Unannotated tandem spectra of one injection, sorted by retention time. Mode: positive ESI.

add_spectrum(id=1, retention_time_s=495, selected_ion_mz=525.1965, mz_array=np.array([96.081, 138.126, 139.136, 140.142, 160.110, 172.115, 274.090, 275.092, 276.087]), intensity_array=np.array([0.03, 0.03, 0.28, 0.13, 0.02, 0.04, 1.00, 0.16, 0.07]))

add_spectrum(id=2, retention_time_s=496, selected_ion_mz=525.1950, mz_array=np.array([96.079, 138.131, 139.048, 139.134, 140.142, 141.147, 160.105, 161.125, 172.116, 184.074, 195.108, 244.078, 245.071, 246.066, 273.916, 274.090, 275.096, 276.088, 290.891, 315.132, 368.954, 375.114, 391.962, 441.142, 465.242, 483.923, 490.067, 515.596]), intensity_array=np.array([0.03, 0.05, 0.03, 0.38, 0.13, 0.05, 0.06, 0.03, 0.06, 0.03, 0.03, 0.06, 0.03, 0.03, 0.03, 1.00, 0.12, 0.16, 0.03, 0.03, 0.03, 0.03, 0.03, 0.03, 0.03, 0.03, 0.03, 0.03]))

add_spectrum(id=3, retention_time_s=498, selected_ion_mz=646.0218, mz_array=np.array([123.049, 138.120, 168.995, 313.122, 327.185, 327.248, 328.192, 329.209, 330.221, 331.188, 336.858, 337.181, 337.265, 341.213, 357.165, 357.191, 367.132, 395.176, 405.185, 434.442, 447.236, 453.449, 480.497, 504.853, 595.606, 606.369, 622.039, 644.011]), intensity_array=np.array([0.04, 0.04, 0.04, 0.04, 0.05, 0.04, 0.03, 0.21, 0.03, 0.03, 0.03, 0.11, 0.04, 0.07, 0.04, 0.04, 0.04, 0.05, 0.04, 0.05, 0.03, 0.05, 0.04, 0.05, 0.04, 0.05, 0.04, 1.00]))

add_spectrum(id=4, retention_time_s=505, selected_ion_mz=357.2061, mz_array=np.array([105.032, 133.101, 149.058, 160.991, 183.106, 213.110, 214.005, 240.266, 256.154, 259.134, 261.034, 279.098, 281.097, 290.914, 297.183, 298.103, 311.904, 316.193, 316.993, 319.151, 324.969, 328.145, 336.920, 339.190, 339.970, 355.110, 355.188, 357.201]), intensity_array=np.array([0.07, 0.08, 0.11, 0.09, 0.06, 0.06, 0.08, 0.07, 0.06, 0.06, 0.08, 0.07, 0.06, 0.07, 0.07, 0.06, 0.05, 0.06, 0.07, 0.09, 0.05, 0.08, 0.08, 0.07, 0.05, 0.07, 0.07, 1.00]))

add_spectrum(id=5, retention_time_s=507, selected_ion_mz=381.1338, mz_array=np.array([119.083, 161.097, 169.906, 184.071, 194.932, 225.086, 242.923, 269.997, 282.938, 284.000, 290.955, 296.974, 297.969, 311.119, 313.115, 316.936, 320.233, 329.251, 341.207, 341.250, 342.002, 343.124, 347.916, 358.000, 360.245, 363.147, 374.013, 381.129]), intensity_array=np.array([0.08, 0.07, 0.06, 0.06, 0.08, 0.07, 0.07, 0.06, 0.06, 0.07, 0.06, 0.06, 0.07, 0.06, 0.06, 0.06, 0.06, 0.08, 0.06, 0.07, 0.06, 0.06, 0.06, 0.06, 0.06, 0.07, 0.07, 1.00]))

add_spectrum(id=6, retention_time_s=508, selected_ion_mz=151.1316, mz_array=np.array([107.071, 120.080, 134.096, 135.104, 136.107, 137.107, 151.131]), intensity_array=np.array([0.02, 0.12, 0.24, 1.00, 0.10, 0.02, 0.20]))

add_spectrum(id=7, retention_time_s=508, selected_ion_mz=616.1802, mz_array=np.array([146.093, 177.171, 265.163, 287.955, 299.200, 309.018, 317.032, 322.255, 329.166, 333.993, 369.898, 396.055, 412.775, 421.322, 453.978, 478.670, 496.361, 523.147, 524.127, 557.073, 557.163, 558.161, 559.167, 560.167, 569.215, 586.644, 614.186, 616.177]), intensity_array=np.array([0.15, 0.11, 0.13, 0.11, 0.13, 0.12, 0.14, 0.16, 0.13, 0.13, 0.14, 0.14, 0.14, 0.11, 0.12, 0.12, 0.12, 0.12, 0.11, 0.11, 0.63, 0.32, 0.18, 0.11, 0.12, 0.15, 0.11, 1.00]))

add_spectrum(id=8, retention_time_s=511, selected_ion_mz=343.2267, mz_array=np.array([149.057, 163.080, 165.192, 172.945, 185.128, 185.158, 193.006, 194.908, 206.923, 215.055, 226.067, 229.107, 233.074, 235.038, 255.126, 280.937, 283.150, 283.206, 286.134, 297.894, 298.929, 300.131, 306.913, 310.122, 326.305, 341.205, 341.269, 343.224]), intensity_array=np.array([0.09, 0.14, 0.08, 0.10, 0.12, 0.09, 0.11, 0.08, 0.10, 0.11, 0.14, 0.08, 0.11, 0.08, 0.10, 0.10, 0.08, 0.09, 0.08, 0.11, 0.12, 0.10, 0.08, 0.11, 0.10, 0.13, 0.14, 1.00]))

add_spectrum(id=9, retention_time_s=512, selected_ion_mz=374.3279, mz_array=np.array([100.968, 105.034, 164.926, 167.935, 216.909, 234.965, 251.067, 252.128, 255.230, 256.238, 259.109, 259.914, 261.131, 261.997, 267.945, 271.974, 292.042, 303.890, 309.946, 313.206, 315.143, 315.189, 323.110, 327.194, 332.090, 332.168, 349.008, 374.325]), intensity_array=np.array([0.15, 0.16, 0.16, 0.11, 0.13, 0.12, 0.14, 0.12, 0.76, 0.12, 0.12, 0.15, 0.11, 0.12, 0.12, 0.13, 0.11, 0.11, 0.13, 0.12, 0.11, 0.17, 0.17, 0.15, 0.11, 0.12, 0.14, 1.00]))

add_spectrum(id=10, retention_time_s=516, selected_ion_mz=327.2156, mz_array=np.array([156.954, 173.130, 173.151, 179.992, 186.034, 193.070, 195.959, 204.088, 213.962, 233.065, 249.179, 260.941, 264.185, 275.153, 275.229, 277.993, 285.276, 286.316, 287.047, 289.138, 296.148, 303.294, 310.303, 312.196, 317.671, 325.206, 325.267, 327.213]), intensity_array=np.array([0.05, 0.04, 0.07, 0.06, 0.05, 0.06, 0.06, 0.04, 0.06, 0.06, 0.04, 0.06, 0.05, 0.04, 0.04, 0.04, 0.06, 0.06, 0.07, 0.05, 0.06, 0.04, 0.07, 0.04, 0.06, 0.07, 0.05, 1.00]))

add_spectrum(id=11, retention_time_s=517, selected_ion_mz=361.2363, mz_array=np.array([120.973, 133.961, 147.115, 163.107, 186.993, 202.952, 213.124, 251.121, 252.919, 257.127, 271.206, 276.932, 296.950, 297.980, 302.220, 306.975, 307.070, 313.192, 321.121, 323.153, 336.179, 339.145, 342.309, 344.306, 353.155, 359.223, 359.264, 361.232]), intensity_array=np.array([0.10, 0.12, 0.12, 0.12, 0.12, 0.13, 0.14, 0.10, 0.11, 0.10, 0.11, 0.14, 0.12, 0.13, 0.14, 0.13, 0.13, 0.10, 0.12, 0.13, 0.10, 0.12, 0.14, 0.11, 0.14, 0.36, 0.13, 1.00]))

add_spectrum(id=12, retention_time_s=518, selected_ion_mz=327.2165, mz_array=np.array([93.070, 130.885, 189.043, 189.160, 193.103, 197.095, 214.897, 216.113, 216.924, 222.954, 223.069, 244.894, 255.215, 259.138, 267.098, 269.246, 285.156, 285.272, 286.279, 291.176, 292.148, 294.961, 298.190, 299.156, 312.312, 325.179, 325.205, 327.214]), intensity_array=np.array([0.10, 0.06, 0.07, 0.10, 0.09, 0.09, 0.08, 0.08, 0.06, 0.09, 0.09, 0.09, 0.09, 0.07, 0.07, 0.10, 0.07, 0.08, 0.08, 0.07, 0.11, 0.08, 0.08, 0.07, 0.07, 0.06, 0.15, 1.00]))

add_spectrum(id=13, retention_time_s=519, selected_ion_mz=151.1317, mz_array=np.array([120.081, 134.096, 135.104, 136.107, 148.111, 151.129]), intensity_array=np.array([0.08, 0.31, 1.00, 0.15, 0.04, 0.21]))

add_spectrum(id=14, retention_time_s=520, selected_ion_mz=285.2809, mz_array=np.array([121.103, 124.024, 136.021, 150.014, 168.093, 169.100, 172.134, 175.108, 185.136, 197.137, 200.115, 201.126, 201.187, 202.136, 213.092, 224.039, 225.086, 229.069, 231.988, 242.043, 244.085, 245.115, 256.970, 257.018, 263.988, 266.195, 269.232, 285.277]), intensity_array=np.array([0.29, 0.32, 0.44, 0.31, 0.31, 0.32, 0.38, 0.32, 0.37, 0.34, 0.71, 0.33, 0.34, 0.29, 0.34, 1.00, 0.29, 0.29, 0.33, 0.35, 0.41, 0.35, 0.31, 0.55, 0.31, 0.29, 0.29, 0.37]))

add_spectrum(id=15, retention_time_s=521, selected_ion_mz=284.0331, mz_array=np.array([103.055, 124.022, 133.103, 135.115, 155.089, 157.106, 159.120, 173.052, 173.131, 185.961, 192.015, 197.131, 199.112, 206.926, 210.142, 210.951, 217.012, 224.041, 225.048, 226.052, 229.000, 239.147, 241.109, 257.019, 257.104, 259.074, 282.273, 284.031]), intensity_array=np.array([0.05, 0.11, 0.05, 0.10, 0.05, 0.06, 0.05, 0.05, 0.05, 0.06, 0.05, 0.05, 0.06, 0.05, 0.05, 0.05, 0.06, 0.16, 0.13, 0.06, 0.07, 0.05, 0.05, 0.14, 0.07, 0.05, 0.05, 1.00]))

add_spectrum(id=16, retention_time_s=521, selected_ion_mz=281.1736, mz_array=np.array([124.021, 149.011, 165.072, 167.001, 167.920, 168.095, 179.083, 185.093, 186.126, 190.054, 201.048, 202.935, 207.107, 209.082, 210.128, 222.179, 224.039, 225.054, 229.156, 236.113, 240.973, 243.016, 251.112, 257.018, 265.200, 279.153, 279.195, 281.170]), intensity_array=np.array([0.25, 0.11, 0.11, 0.11, 0.12, 0.12, 0.25, 0.14, 0.12, 0.11, 0.10, 0.11, 0.14, 0.10, 0.10, 0.13, 0.31, 0.11, 0.09, 0.11, 0.11, 0.13, 0.10, 0.33, 0.11, 0.22, 0.12, 1.00]))

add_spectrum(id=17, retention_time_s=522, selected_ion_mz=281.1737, mz_array=np.array([107.085, 115.056, 121.103, 123.077, 124.023, 131.999, 147.954, 149.017, 161.967, 171.115, 173.094, 174.098, 177.174, 179.966, 180.990, 181.100, 186.985, 195.122, 207.113, 208.944, 210.145, 211.159, 223.147, 224.038, 249.104, 257.017, 263.956, 281.172]), intensity_array=np.array([0.24, 0.19, 0.20, 0.21, 0.43, 0.19, 0.20, 0.27, 0.22, 0.19, 0.23, 0.21, 0.24, 0.21, 0.23, 0.21, 0.20, 0.21, 0.20, 0.25, 0.24, 0.19, 0.24, 0.52, 0.27, 0.21, 0.31, 1.00]))

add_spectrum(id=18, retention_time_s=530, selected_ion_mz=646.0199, mz_array=np.array([210.116, 222.930, 251.112, 254.145, 270.119, 330.807, 331.220, 337.176, 339.189, 341.189, 342.960, 343.225, 344.223, 346.077, 346.222, 362.158, 366.305, 397.157, 405.037, 407.050, 471.907, 487.946, 514.007, 543.155, 576.972, 612.382, 634.098, 644.014]), intensity_array=np.array([0.09, 0.07, 0.07, 0.06, 0.07, 0.06, 0.06, 0.06, 0.07, 0.06, 0.06, 0.12, 0.11, 0.06, 0.06, 0.06, 0.07, 0.08, 0.06, 0.06, 0.06, 0.06, 0.06, 0.07, 0.07, 0.06, 0.06, 1.00]))

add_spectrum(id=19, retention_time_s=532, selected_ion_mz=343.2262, mz_array=np.array([150.126, 160.920, 163.074, 165.049, 173.096, 183.046, 187.950, 223.950, 239.212, 242.157, 244.103, 252.900, 255.912, 258.193, 263.242, 264.059, 289.948, 291.057, 301.135, 305.241, 308.977, 310.977, 322.981, 325.712, 326.291, 335.114, 335.913, 341.205]), intensity_array=np.array([0.26, 0.18, 0.83, 0.22, 0.20, 0.19, 0.27, 0.20, 0.19, 0.18, 0.19, 0.22, 0.28, 0.26, 0.20, 0.26, 0.28, 0.27, 0.28, 0.18, 0.32, 0.20, 0.34, 0.25, 0.20, 0.19, 0.25, 1.00]))

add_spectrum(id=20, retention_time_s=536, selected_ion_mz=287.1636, mz_array=np.array([130.073, 135.120, 137.091, 143.083, 145.101, 154.085, 156.048, 159.080, 161.097, 172.121, 183.116, 194.111, 215.183, 217.161, 220.125, 233.111, 236.074, 239.147, 243.181, 244.258, 245.143, 253.188, 257.120, 259.208, 270.227, 285.176, 285.231, 287.160]), intensity_array=np.array([0.08, 0.11, 0.09, 0.09, 0.11, 0.09, 0.09, 0.10, 0.08, 0.10, 0.09, 0.10, 0.09, 0.11, 0.09, 0.08, 0.13, 0.08, 0.12, 0.09, 0.12, 0.08, 0.08, 0.08, 0.08, 0.08, 0.12, 1.00]))

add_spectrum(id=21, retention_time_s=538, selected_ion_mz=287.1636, mz_array=np.array([105.068, 111.116, 119.092, 122.108, 129.074, 131.083, 134.108, 147.997, 157.103, 158.069, 161.140, 171.083, 171.120, 185.094, 185.136, 186.102, 187.105, 193.092, 195.117, 197.134, 206.157, 214.049, 227.178, 241.198, 265.082, 269.190, 270.196, 287.160]), intensity_array=np.array([0.10, 0.09, 0.11, 0.11, 0.11, 0.13, 0.11, 0.13, 0.15, 0.19, 0.11, 0.11, 0.10, 0.12, 0.15, 0.11, 0.11, 0.10, 0.09, 0.10, 0.11, 0.11, 0.11, 0.11, 0.12, 0.25, 0.12, 1.00]))

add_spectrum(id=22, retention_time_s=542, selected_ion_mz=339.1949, mz_array=np.array([135.113, 151.117, 165.914, 165.981, 175.920, 187.143, 189.919, 191.180, 203.145, 204.090, 204.930, 213.089, 226.977, 242.979, 249.952, 260.058, 271.881, 276.952, 301.211, 303.221, 307.261, 319.219, 322.324, 324.204, 337.103, 337.194, 337.271, 339.192]), intensity_array=np.array([0.07, 0.08, 0.09, 0.08, 0.06, 0.06, 0.07, 0.07, 0.07, 0.07, 0.09, 0.07, 0.09, 0.07, 0.08, 0.08, 0.07, 0.09, 0.07, 0.08, 0.08, 0.07, 0.09, 0.08, 0.22, 0.11, 0.16, 1.00]))

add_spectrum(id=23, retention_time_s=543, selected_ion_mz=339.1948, mz_array=np.array([148.984, 150.123, 156.140, 166.936, 172.116, 189.169, 241.084, 241.134, 258.946, 260.906, 265.008, 275.103, 279.202, 291.900, 293.129, 297.139, 308.215, 315.171, 318.114, 319.995, 321.238, 324.966, 337.101, 337.176, 337.202, 337.272, 337.673, 339.190]), intensity_array=np.array([0.12, 0.11, 0.11, 0.12, 0.12, 0.09, 0.11, 0.10, 0.12, 0.10, 0.10, 0.10, 0.14, 0.11, 0.11, 0.09, 0.13, 0.12, 0.11, 0.10, 0.14, 0.09, 0.29, 0.11, 0.31, 0.19, 0.12, 1.00]))

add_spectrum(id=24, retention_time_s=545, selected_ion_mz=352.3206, mz_array=np.array([137.135, 163.150, 186.895, 189.043, 199.117, 212.155, 215.020, 236.058, 247.004, 264.962, 280.104, 295.173, 302.241, 308.907, 309.124, 309.183, 311.195, 312.193, 313.183, 313.210, 313.894, 314.211, 323.200, 331.194, 335.300, 337.169, 350.136, 352.317]), intensity_array=np.array([0.11, 0.10, 0.14, 0.11, 0.10, 0.13, 0.15, 0.10, 0.13, 0.12, 0.13, 0.11, 0.14, 0.12, 0.12, 0.12, 0.10, 0.14, 0.12, 0.10, 0.12, 0.10, 0.11, 0.15, 0.10, 0.13, 0.12, 1.00]))

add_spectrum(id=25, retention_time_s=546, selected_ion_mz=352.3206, mz_array=np.array([120.886, 151.113, 209.021, 210.980, 243.948, 245.935, 264.891, 270.924, 275.130, 283.207, 293.210, 295.189, 299.204, 301.916, 307.080, 311.201, 313.186, 317.256, 327.216, 331.190, 331.205, 332.057, 333.284, 334.317, 335.293, 344.185, 346.904, 352.317]), intensity_array=np.array([0.06, 0.08, 0.08, 0.07, 0.06, 0.08, 0.08, 0.06, 0.08, 0.07, 0.08, 0.08, 0.07, 0.08, 0.06, 0.08, 0.09, 0.08, 0.07, 0.07, 0.12, 0.07, 0.07, 0.08, 0.08, 0.09, 0.10, 1.00]))

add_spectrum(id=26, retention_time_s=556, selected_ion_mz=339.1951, mz_array=np.array([112.957, 140.998, 143.085, 163.075, 183.923, 197.014, 205.095, 211.101, 213.150, 223.176, 225.098, 225.959, 229.105, 249.892, 253.124, 261.137, 261.987, 265.134, 268.270, 282.229, 283.203, 293.149, 296.199, 299.194, 321.223, 327.140, 337.099, 337.262]), intensity_array=np.array([0.64, 0.63, 0.69, 0.79, 0.51, 0.71, 0.62, 0.56, 0.50, 0.67, 0.52, 0.76, 0.79, 0.74, 0.56, 0.68, 0.62, 0.52, 0.56, 0.56, 0.57, 0.96, 0.74, 0.52, 0.57, 0.68, 0.54, 1.00]))

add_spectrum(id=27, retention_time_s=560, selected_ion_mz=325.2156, mz_array=np.array([100.074, 133.094, 139.107, 169.101, 195.105, 221.938, 240.998, 242.960, 259.074, 264.930, 267.271, 269.089, 277.253, 281.167, 282.281, 282.909, 283.284, 285.273, 286.286, 292.165, 298.936, 309.218, 310.311, 311.300, 312.112, 322.974, 323.196, 325.215]), intensity_array=np.array([0.05, 0.07, 0.09, 0.11, 0.10, 0.10, 0.07, 0.08, 0.09, 0.07, 0.07, 0.09, 0.10, 0.07, 0.08, 0.07, 0.06, 0.07, 0.07, 0.09, 0.08, 0.07, 1.00, 0.10, 0.06, 0.06, 0.25, 0.66]))

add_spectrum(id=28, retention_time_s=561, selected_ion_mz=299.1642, mz_array=np.array([114.034, 134.011, 145.106, 151.076, 157.014, 161.095, 163.152, 171.112, 180.086, 183.114, 186.083, 198.147, 208.122, 213.133, 221.050, 251.055, 256.974, 257.200, 257.242, 258.278, 277.920, 280.187, 281.188, 282.186, 282.280, 283.210, 297.190, 299.160]), intensity_array=np.array([0.16, 0.11, 0.17, 0.11, 0.12, 0.13, 0.14, 0.11, 0.10, 0.11, 0.10, 0.12, 0.11, 0.12, 0.12, 0.11, 0.11, 0.12, 0.13, 0.27, 0.11, 0.13, 0.14, 0.10, 0.12, 0.13, 0.10, 1.00]))

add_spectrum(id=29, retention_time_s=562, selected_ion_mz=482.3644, mz_array=np.array([104.108, 121.103, 124.997, 135.004, 158.073, 166.060, 173.078, 184.072, 187.094, 199.011, 199.030, 214.043, 214.927, 240.103, 246.035, 277.991, 299.170, 300.169, 315.129, 324.977, 339.288, 347.048, 357.180, 396.919, 423.155, 443.289, 462.286, 482.362]), intensity_array=np.array([0.21, 0.10, 0.22, 0.09, 0.09, 0.11, 0.09, 0.10, 0.11, 0.10, 0.13, 0.09, 0.11, 0.09, 0.10, 0.11, 0.11, 0.09, 0.09, 0.13, 0.10, 0.10, 0.09, 0.09, 0.12, 0.10, 0.10, 1.00]))

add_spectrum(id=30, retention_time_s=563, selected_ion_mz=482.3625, mz_array=np.array([104.105, 125.004, 150.128, 154.053, 180.952, 184.073, 185.073, 187.958, 199.022, 221.915, 243.171, 244.190, 246.035, 319.020, 335.246, 352.157, 370.201, 421.212, 425.266, 439.968, 443.126, 456.663, 461.032, 464.350, 465.294, 477.988, 480.304, 482.358]), intensity_array=np.array([0.27, 0.13, 0.16, 0.12, 0.16, 0.22, 0.15, 0.14, 0.12, 0.14, 0.12, 0.13, 0.13, 0.14, 0.12, 0.16, 0.11, 0.17, 0.12, 0.12, 0.13, 0.12, 0.12, 0.13, 0.13, 0.12, 0.14, 1.00]))

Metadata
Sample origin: Veillonella oral taxon 158
Mass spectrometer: maXis
Material: biofilm extract
Project: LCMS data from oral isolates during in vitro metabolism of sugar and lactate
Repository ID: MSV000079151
